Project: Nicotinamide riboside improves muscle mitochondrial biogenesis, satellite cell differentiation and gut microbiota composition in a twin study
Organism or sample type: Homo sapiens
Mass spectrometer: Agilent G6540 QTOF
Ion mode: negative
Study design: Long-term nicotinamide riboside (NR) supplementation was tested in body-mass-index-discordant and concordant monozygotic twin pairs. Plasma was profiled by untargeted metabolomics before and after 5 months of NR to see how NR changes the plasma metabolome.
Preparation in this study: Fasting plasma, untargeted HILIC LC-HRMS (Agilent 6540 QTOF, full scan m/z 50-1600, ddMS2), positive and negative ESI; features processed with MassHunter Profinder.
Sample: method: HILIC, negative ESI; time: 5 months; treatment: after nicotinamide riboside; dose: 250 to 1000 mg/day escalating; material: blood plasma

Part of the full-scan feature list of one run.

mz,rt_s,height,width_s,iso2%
244.986,543,1.0e3,12,-
389.004,544,8.4e2,8,-
522.999,544,8.2e2,12,-
358.998,545,9.6e2,16,-
320.998,545,9.0e2,17,-
598.994,546,1.0e3,4,-
587.000,546,9.0e2,10,-
566.999,546,8.4e2,4,-
488.995,546,8.3e2,12,-
374.991,546,1.0e3,26,-
500.999,546,8.7e2,13,-
452.992,547,9.0e2,6,-
498.996,547,8.1e2,23,-
386.993,547,8.1e2,9,-
408.993,548,9.7e2,18,-
300.993,548,8.7e2,47,-
244.991,548,1.0e3,4,-
572.996,548,9.8e2,6,-
400.993,549,9.7e2,39,-
372.996,549,8.0e2,10,-
505.001,550,8.4e2,6,-
302.992,550,8.1e2,13,-
418.995,551,1.2e3,10,-
382.998,551,9.1e2,28,-
338.993,551,8.6e2,7,-
496.997,551,8.5e2,9,-
440.997,552,9.1e2,32,-
324.990,553,1.1e3,10,-
384.995,553,9.4e2,20,-
536.999,554,8.5e2,18,-
648.999,555,8.2e2,17,-
374.987,556,8.3e2,6,-
391.000,556,9.9e2,10,-
685.000,556,8.9e2,17,-
450.997,558,8.2e2,6,-
396.994,559,9.5e2,10,-
534.997,559,8.1e2,29,-
334.992,559,8.3e2,10,-
455.002,560,8.4e2,7,-
504.999,560,8.1e2,13,-
294.986,560,9.2e2,30,-
600.998,560,8.4e2,7,-
667.003,560,8.3e2,21,-
306.998,562,8.7e2,10,-
244.986,562,9.7e2,18,-
358.994,563,1.0e3,15,-
709.005,563,1.0e3,10,-
426.990,563,9.3e2,31,-
368.986,563,8.5e2,6,-
534.995,563,8.9e2,6,-
490.993,564,1.1e3,15,-
458.991,564,1.1e3,6,-
692.994,564,8.0e2,14,-
540.994,565,8.2e2,15,-
326.988,566,9.2e2,4,-
451.002,566,8.5e2,5,-
226.995,566,8.4e2,6,-
370.998,567,1.1e3,5,-
527.007,567,8.3e2,10,-
276.993,567,1.1e3,32,-
268.986,567,1.0e3,9,-
524.999,567,8.8e2,5,-
499.001,568,8.2e2,10,-
636.998,569,9.3e2,9,-
587.002,569,8.9e2,20,-
754.997,569,8.8e2,4,-
424.991,569,8.6e2,46,-
482.996,570,9.2e2,37,-
368.990,570,8.5e2,9,-
502.996,570,8.3e2,21,-
358.997,571,1.1e3,7,-
256.984,571,8.8e2,4,-
689.003,571,8.4e2,14,-
516.996,571,8.1e2,11,-
734.999,572,8.2e2,11,-
621.000,573,8.2e2,15,-
423.000,573,8.1e2,6,-
294.990,573,8.8e2,6,-
326.991,574,1.2e3,19,-
296.998,574,9.2e2,15,-
379.001,574,8.3e2,12,-
244.986,575,1.2e3,10,-
386.991,575,1.0e3,32,-
439.000,575,8.9e2,10,-
368.995,576,1.0e3,7,-
540.994,576,9.1e2,7,-
370.995,576,8.8e2,21,-
506.995,576,8.7e2,21,-
240.991,576,8.1e2,16,-
324.993,578,9.6e2,30,-
338.991,578,8.2e2,5,-
396.996,578,8.1e2,12,-
448.997,578,9.2e2,37,-
292.986,579,9.4e2,6,-
645.001,579,8.9e2,7,-
314.991,579,8.3e2,26,-
350.998,580,8.1e2,9,-
408.993,581,9.8e2,17,-
504.999,582,8.2e2,24,-
432.995,582,8.5e2,34,-
334.996,583,9.2e2,21,-
578.994,584,9.5e2,10,-
274.996,584,8.6e2,17,-
622.997,584,8.5e2,27,-
350.992,584,1.0e3,9,-
482.993,584,9.1e2,18,-
341.001,584,8.3e2,4,-
318.987,585,8.8e2,13,-
540.997,585,8.1e2,31,-
356.993,586,1.2e3,39,-
218.991,586,1.2e3,4,-
569.002,587,8.2e2,21,-
344.992,587,8.1e2,14,-
484.998,588,9.5e2,9,-
490.997,588,9.5e2,35,-
472.998,589,9.2e2,46,-
376.990,589,8.7e2,29,-
564.996,589,8.4e2,6,-
697.003,589,8.4e2,10,-
540.990,589,8.1e2,6,-
342.987,589,8.7e2,17,-
474.995,590,8.4e2,21,-
259.001,590,9.8e2,8,-
423.002,590,9.2e2,8,-
454.998,590,9.1e2,31,-
226.993,590,8.3e2,4,-
374.992,591,1.0e3,31,-
587.004,591,8.1e2,22,-
418.995,592,1.0e3,20,-
637.002,592,8.7e2,10,-
320.997,592,8.2e2,16,-
360.996,592,8.2e2,20,-
384.995,592,8.0e2,11,-
466.996,592,1.0e3,12,-
510.998,592,8.0e2,39,-
614.997,593,9.1e2,10,-
318.989,593,8.7e2,4,-
437.001,593,8.3e2,10,-
368.990,593,8.2e2,10,-
256.987,594,9.6e2,2,-
490.991,594,8.2e2,6,-
566.995,595,8.7e2,9,-
294.985,595,8.4e2,7,-
827.005,596,9.6e2,6,-
350.995,596,8.4e2,5,-
420.992,596,9.3e2,10,-
597.003,597,8.8e2,14,-
342.993,598,9.2e2,7,-
548.999,598,8.8e2,30,-
400.991,598,8.6e2,10,-
536.999,598,9.6e2,24,-
314.993,598,8.8e2,12,-
731.003,598,8.5e2,5,-
180.990,600,9.5e2,4,-
416.995,600,8.8e2,12,-
306.997,601,8.2e2,5,-
453.000,601,1.1e3,9,-
430.995,601,8.1e2,12,-
438.998,603,8.9e2,6,-
344.990,603,8.4e2,18,-
521.001,603,8.3e2,4,-
468.997,603,8.2e2,38,-
340.996,603,1.0e3,13,-
374.988,603,8.5e2,10,-
440.992,603,8.0e2,28,-
372.995,604,8.5e2,7,-
322.994,604,8.2e2,24,-
518.993,604,8.4e2,9,-
300.993,606,9.6e2,34,-
356.996,606,9.3e2,13,-
565.000,606,9.2e2,13,-
450.995,606,8.6e2,37,-
324.995,607,9.2e2,10,-
318.986,608,1.0e3,33,-
314.990,608,1.0e3,4,-
294.984,609,1.1e3,11,-
262.994,609,9.0e2,21,-
615.005,609,8.6e2,5,-
406.995,609,9.3e2,59,-
386.997,609,8.7e2,5,-
438.991,610,9.1e2,5,-
336.994,611,9.0e2,19,-
226.995,611,8.9e2,22,-
474.996,611,8.7e2,5,-
408.995,611,8.3e2,14,-
484.991,612,8.2e2,9,-
534.996,612,8.1e2,35,-
418.994,612,8.1e2,4,-
308.998,613,1.1e3,12,-
522.998,614,8.2e2,26,-
552.993,615,9.4e2,12,-
236.980,615,8.7e2,7,-
574.999,615,8.5e2,22,-
354.999,615,8.7e2,9,-
547.003,615,8.2e2,12,-
368.988,616,9.1e2,12,-
568.991,616,8.0e2,5,-
487.005,617,9.6e2,5,-
324.995,617,9.0e2,9,-
604.998,617,8.4e2,53,-
444.998,617,8.2e2,7,-
350.997,618,1.0e3,13,-
432.997,618,8.5e2,28,-
508.992,618,8.1e2,17,-
322.992,619,9.3e2,4,-
452.997,619,8.2e2,23,-
615.000,620,8.7e2,12,-
434.996,620,8.7e2,6,-
456.995,620,8.1e2,21,-
134.865,620,8.2e2,9,-
438.998,621,9.1e2,16,-
226.995,621,8.1e2,5,-
416.998,622,9.4e2,13,-
296.997,622,8.7e2,28,-
276.993,622,1.1e3,32,-
308.996,622,9.9e2,7,-
402.996,622,8.9e2,6,-
537.001,622,8.5e2,27,-
458.992,623,9.2e2,4,-
406.993,623,8.7e2,15,-
384.998,623,8.4e2,4,-
92.007,623,8.0e2,17,-
466.994,624,9.7e2,17,-
516.997,624,8.7e2,29,-
418.995,625,8.5e2,9,-
484.999,625,8.3e2,17,-
324.991,626,9.5e2,18,-
408.993,626,9.0e2,14,-
280.984,627,8.6e2,7,-
374.991,629,1.1e3,16,-
230.987,629,1.0e3,12,-
306.998,629,8.9e2,26,-
691.011,629,8.7e2,4,-
476.992,629,8.8e2,7,-
430.994,629,8.1e2,12,-
262.994,629,8.0e2,16,-
376.991,630,9.8e2,15,-
574.999,630,8.3e2,7,-
378.995,631,8.1e2,7,-
296.999,631,8.0e2,4,-
341.002,632,1.1e3,4,-
582.996,633,9.2e2,81,-
154.974,633,9.0e2,13,-
344.986,633,8.5e2,18,-
524.997,633,8.3e2,8,-
180.989,634,1.1e3,21,-
119.036,634,1.1e3,7,-
180.974,634,1.0e3,21,-
506.993,635,1.0e3,15,-
368.987,635,9.2e2,7,-
733.002,635,8.7e2,18,-
338.993,636,1.0e3,12,-
535.000,636,8.6e2,9,-
422.989,636,8.2e2,7,-
330.999,636,8.2e2,8,-
668.998,636,8.9e2,26,-
228.991,636,8.2e2,35,-
259.000,637,8.8e2,8,-
753.001,637,8.7e2,9,-
350.991,637,1.0e3,21,-
334.991,637,8.7e2,7,-
336.992,637,8.3e2,26,-
454.997,637,8.2e2,13,-
396.990,638,9.8e2,7,-
268.987,639,9.1e2,41,-
286.981,639,8.6e2,9,-
540.996,639,9.7e2,7,-
724.997,639,8.7e2,6,-
566.995,639,8.3e2,10,-
102.976,640,1.2e3,8,-
400.994,640,1.0e3,29,-
374.991,642,1.1e3,12,-
276.995,643,8.3e2,7,-
473.001,643,8.2e2,7,-
444.993,644,8.5e2,7,-
523.004,644,8.1e2,6,-
348.999,646,8.5e2,7,-
392.997,646,8.2e2,4,-
567.004,647,9.2e2,4,-
586.996,647,8.9e2,6,-
450.996,647,9.8e2,31,-
250.994,647,9.1e2,4,-
336.994,648,1.0e3,10,-
338.993,648,9.1e2,8,-
374.993,649,1.2e3,4,-
226.995,649,1.1e3,17,-
472.999,649,9.6e2,6,-
332.998,649,9.3e2,6,-
452.995,649,8.5e2,9,-
366.991,649,8.3e2,4,-
466.993,650,9.2e2,11,-
580.993,650,9.1e2,5,-
528.994,650,9.1e2,7,-
626.994,650,8.1e2,7,-
645.003,651,9.6e2,9,-
426.995,651,9.1e2,4,-
542.995,651,8.8e2,9,-
280.988,651,8.6e2,13,-
596.993,651,1.1e3,9,-
514.998,651,9.5e2,10,-
291.007,652,9.4e2,4,-
604.998,652,9.4e2,29,-
274.994,652,8.5e2,6,-
701.001,652,8.1e2,11,-
414.996,653,8.3e2,10,-
520.996,653,8.2e2,9,-
212.997,653,8.1e2,4,-
376.992,653,1.2e3,10,-
444.987,653,1.0e3,9,-
428.994,653,1.0e3,13,-
440.999,653,1.0e3,10,-
637.007,653,8.6e2,5,-
508.990,653,8.6e2,14,-
423.000,653,8.5e2,23,-
469.001,653,8.4e2,5,-
258.999,654,9.4e2,9,-
526.998,654,9.2e2,18,-
304.987,654,8.8e2,8,-
524.998,654,8.5e2,14,-
286.990,654,8.3e2,4,-
305.003,654,8.2e2,4,-
823.002,654,8.1e2,15,-
614.994,655,1.2e3,9,-
502.998,655,1.0e3,10,-
708.997,655,8.8e2,16,-
362.995,655,8.4e2,18,-
318.987,655,1.2e3,7,-
482.988,655,9.7e2,5,-
496.996,655,9.6e2,6,-
634.993,655,8.4e2,4,-
650.993,655,8.4e2,7,-
689.000,655,8.3e2,14,-
468.992,656,1.1e3,21,-
434.995,656,8.8e2,10,-
791.001,656,8.5e2,9,-
741.004,656,8.4e2,26,-
485.000,656,1.0e3,10,-
388.988,656,9.3e2,9,-
509.000,656,8.9e2,8,-
667.001,656,8.7e2,17,-
464.998,657,1.2e3,20,-
438.993,657,1.1e3,13,-
556.997,657,1.1e3,9,-
274.990,657,1.0e3,6,-
699.001,657,1.0e3,13,-
364.991,657,9.1e2,5,-
478.995,658,1.3e3,6,-
500.997,658,1.2e3,16,-
656.998,658,1.1e3,12,-
320.996,658,9.8e2,9,-
436.998,658,9.1e2,16,-
647.005,658,8.6e2,6,-
631.006,658,8.3e2,4,-
777.005,658,8.3e2,20,-
551.000,658,8.1e2,8,-
769.010,658,8.0e2,11,-
578.999,658,1.2e3,22,-
552.998,658,1.0e3,13,-
530.996,658,9.6e2,20,-
795.009,658,8.5e2,6,-
855.008,658,8.2e2,10,-
450.995,659,1.3e3,10,-
374.989,659,1.2e3,10,-
259.002,659,1.1e3,4,-
380.996,659,1.1e3,8,-
368.989,659,1.1e3,17,-
410.996,659,1.1e3,12,-
420.997,659,1.1e3,9,-
416.999,659,1.0e3,4,-
570.989,659,9.3e2,7,-
447.000,659,8.8e2,5,-
721.010,659,8.3e2,7,-
794.995,659,8.2e2,16,-
384.995,659,1.2e3,18,-
572.997,659,1.1e3,4,-
452.995,659,1.1e3,14,-
603.000,659,1.1e3,17,-
460.992,659,1.0e3,11,-
564.999,659,1.0e3,21,-
756.997,659,9.8e2,6,-
506.994,659,9.8e2,13,-
805.007,659,9.1e2,13,-
635.003,659,9.1e2,2,-
370.998,659,8.7e2,5,-
993.011,659,8.4e2,7,-
971.012,659,8.1e2,15,-
594.996,660,1.2e3,10,-
429.000,660,1.1e3,9,-
813.009,660,9.3e2,15,-
498.992,660,9.2e2,11,-
711.000,660,8.7e2,15,-
616.996,660,8.7e2,15,-
254.988,660,8.4e2,7,-
466.994,661,1.1e3,5,-
637.000,661,1.1e3,7,-
696.996,661,1.1e3,7,-
380.993,661,1.1e3,5,-
434.993,661,1.1e3,7,-
770.998,661,9.8e2,12,-
642.995,661,9.7e2,6,-
